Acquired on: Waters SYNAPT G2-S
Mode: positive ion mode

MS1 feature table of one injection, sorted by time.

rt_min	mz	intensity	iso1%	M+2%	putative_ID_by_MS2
0.62	170.093	1.3e5	-	-	C7H12N3O2+
0.62	109.077	1.5e4	-	-
0.62	124.088	5.6e3	-	-
0.62	136.932	4.5e3	-	-
0.62	161.980	4.0e3	-	-
0.71	144.103	6.2e6	10	-
0.71	166.085	6.8e4	-	-
0.71	182.058	5.9e4	-	-
0.71	203.053	2.9e3	-	-
0.77	114.067	5.0e4	4	-
0.77	100.076	1.3e4	-	-
0.77	158.118	7.9e3	-	-
0.77	168.114	3.8e3	-	-
0.77	136.049	3.5e3	-	-
0.77	156.078	3.2e3	-	-
0.77	152.071	3.0e3	-	-
0.77	156.102	2.8e3	-	-
0.77	453.125	2.8e3	-	-
0.77	154.061	2.7e3	-	-
0.77	129.067	2.6e3	-	-
0.85	167.057	1.2e5	-	-
0.85	204.123	2.7e4	-	-
0.85	110.036	1.2e4	-	-
0.85	252.972	5.1e3	-	-
0.85	124.076	4.3e3	-	-
0.85	142.087	3.7e3	-	-
0.85	230.990	3.3e3	-	-
0.85	145.050	3.2e3	-	-
0.91	215.017	8.4e4	6	-
0.91	236.998	1.5e4	-	-
0.91	201.956	6.5e3	-	-
0.91	393.983	6.4e3	-	-
0.91	185.104	4.6e3	20	-
0.91	132.988	3.3e3	-	-
0.91	137.046	3.1e3	-	-
0.91	124.051	3.0e3	-	-
0.91	367.063	2.7e3	-	-
0.91	112.040	2.5e3	-	-
0.98	166.073	4.8e4	9	-	C6H8N5O+
0.98	220.120	1.5e4	-	-
0.98	240.096	4.6e3	-	-
0.98	149.046	3.8e3	-	-
0.98	180.052	3.6e3	-	-
0.98	215.139	3.2e3	-	-
0.98	230.103	2.6e3	-	-
1.04	160.108	3.3e4	-	-
1.04	146.082	1.2e4	-	-
1.04	247.129	1.1e4	-	-
1.04	344.059	1.0e4	-	-
1.04	357.104	8.4e3	17	-
1.04	136.076	7.8e3	-	-
1.04	379.086	7.7e3	20	-
1.04	262.129	7.1e3	-	-
1.04	199.108	7.0e3	-	-
1.04	118.087	6.0e3	-	-
1.04	202.119	5.7e3	-	-
1.04	262.038	5.4e3	-	-
1.04	182.081	5.3e3	-	-
1.04	180.102	5.3e3	-	-
1.04	216.033	4.4e3	-	-
1.04	123.044	4.4e3	-	-
1.04	119.050	3.9e3	-	-
1.04	252.073	3.5e3	-	-
1.04	184.108	3.2e3	-	-
1.04	101.060	3.1e3	-	-
1.04	384.188	3.0e3	-	-
1.04	230.114	2.9e3	-	-
1.04	204.064	2.7e3	-	-
1.04	147.045	2.6e3	-	-
1.10	122.097	1.5e4	-	-
1.10	300.108	6.1e3	-	-
1.10	284.020	5.1e3	-	-
1.10	181.098	4.1e3	-	-
1.10	116.108	3.5e3	-	-
1.10	274.104	3.2e3	-	-
1.10	194.081	2.7e3	-	-
1.18	185.068	2.1e4	-	-
1.18	241.155	2.1e4	14	-
1.18	157.073	1.5e4	-	-
1.18	231.085	1.1e4	-	-
1.18	227.078	7.7e3	-	-
1.18	249.060	5.1e3	-	-
1.18	171.088	4.2e3	-	-
1.18	288.123	3.4e3	-	-
1.18	198.075	3.0e3	-	-
1.18	341.048	2.7e3	-	-
1.18	222.038	2.5e3	-	-
1.24	218.082	1.4e4	-	-
1.24	159.150	7.3e3	-	-
1.24	265.025	5.5e3	-	-
1.24	348.069	5.3e3	-	-
1.24	243.042	4.2e3	-	-
1.24	271.041	4.2e3	-	-
1.24	150.056	4.1e3	-	-
1.24	209.068	3.7e3	-	-
1.24	164.108	3.5e3	-	-
1.24	142.123	2.9e3	-	-
1.24	185.093	2.8e3	-	-
1.32	120.081	6.9e4	8	-
1.32	174.124	4.9e4	9	-
1.32	121.065	1.9e4	8	-
1.32	326.087	1.5e4	-	-	C14H16NO8+
1.32	201.022	1.5e4	-	-
1.32	136.040	1.0e4	-	-
1.32	218.048	9.3e3	15	-
1.32	103.055	8.5e3	-	-
1.32	262.012	7.3e3	-	-
1.32	151.062	7.2e3	-	-
1.32	125.024	6.9e3	-	-
1.32	144.066	5.7e3	-	-
1.32	180.982	3.4e3	-	-
1.37	153.066	8.2e4	7	-
1.37	276.144	2.7e4	-	-
1.37	114.067	1.7e4	-	-
1.37	256.118	8.5e3	-	-
1.37	343.064	6.6e3	-	-
1.37	143.047	4.3e3	-	-
1.37	240.031	4.2e3	-	-
1.45	229.155	1.1e5	11	-
1.45	154.050	4.2e4	-	-
1.45	239.101	1.8e4	-	-
1.45	203.082	1.4e4	16	-
1.45	218.139	1.4e4	-	-
1.45	182.067	1.3e4	-	-
1.45	221.092	8.0e3	-	-
1.45	166.050	6.7e3	-	-
1.45	175.087	6.7e3	-	-
1.45	261.098	5.9e3	-	-
1.45	184.060	4.9e3	-	-
1.45	130.066	4.4e3	-	-
1.45	140.082	3.6e3	-	-
1.45	158.061	3.3e3	-	-
1.45	148.040	2.9e3	-	-
1.45	251.137	2.8e3	-	-
1.51	260.149	2.2e4	-	-
1.51	197.067	2.1e4	-	-
1.51	257.114	1.2e4	-	-
1.51	407.116	7.7e3	15	-
1.57	140.071	3.5e3	-	-
1.57	155.082	2.8e3	-	-
1.65	183.052	7.5e4	-	-
1.65	180.089	5.9e4	-	-
1.65	262.165	4.0e4	-	-
1.65	150.092	2.0e4	-	-
1.65	249.085	1.6e4	-	-
1.65	227.103	1.1e4	-	-
1.65	178.123	5.9e3	-	-
1.65	155.055	5.1e3	-	-
1.65	334.112	4.2e3	-	-
1.65	209.093	3.4e3	-	-
1.71	303.095	2.5e5	-	-
1.71	167.057	2.5e5	-	-
1.71	182.079	1.0e5	-	-
1.71	367.150	1.0e5	-	-	C17H23N2O7+
1.71	281.113	4.7e4	15	-
1.71	231.084	4.5e4	-	-
1.71	130.051	4.4e4	-	-
1.71	192.102	1.6e4	-	-
1.71	223.106	1.2e4	-	-
1.71	264.087	1.1e4	-	-
1.71	107.050	1.1e4	-	-
1.71	129.067	1.0e4	-	-
1.71	152.071	9.8e3	-	-
1.71	247.108	9.6e3	-	-
1.71	346.223	8.0e3	-	-
1.71	151.062	7.5e3	-	-
1.71	334.186	5.6e3	-	-
1.71	179.119	4.7e3	-	-
1.71	152.033	3.7e3	-	-
1.71	253.068	3.6e3	-	-
1.71	201.073	3.3e3	-	-
1.71	210.076	3.3e3	-	-
1.71	290.138	3.2e3	-	-
1.71	486.256	2.6e3	-	-
1.79	120.082	1.2e5	-	-
1.79	121.029	6.7e4	-	-
1.79	290.160	6.4e4	13	-
1.79	256.118	3.2e4	-	-
1.79	218.043	2.1e4	-	-
1.79	180.102	2.0e4	-	-
1.79	181.097	1.9e4	-	-
1.79	166.086	1.8e4	-	-
1.79	401.142	1.4e4	-	-
1.79	100.076	1.2e4	-	-
1.79	169.098	1.0e4	-	-
1.79	164.107	9.3e3	-	-
1.79	356.134	8.5e3	-	-
1.79	236.091	7.3e3	-	-
1.79	163.087	7.0e3	-	-
1.79	204.065	6.0e3	-	-
1.79	156.139	5.0e3	-	-
1.79	180.065	5.0e3	-	-
1.79	384.117	4.2e3	-	-
1.79	126.056	4.2e3	-	-
1.79	138.092	4.0e3	-	-
1.79	254.102	3.6e3	-	-
1.79	234.076	3.6e3	-	-
1.79	165.067	3.3e3	-	-
1.79	182.118	3.3e3	-	-
1.79	245.096	3.2e3	-	-
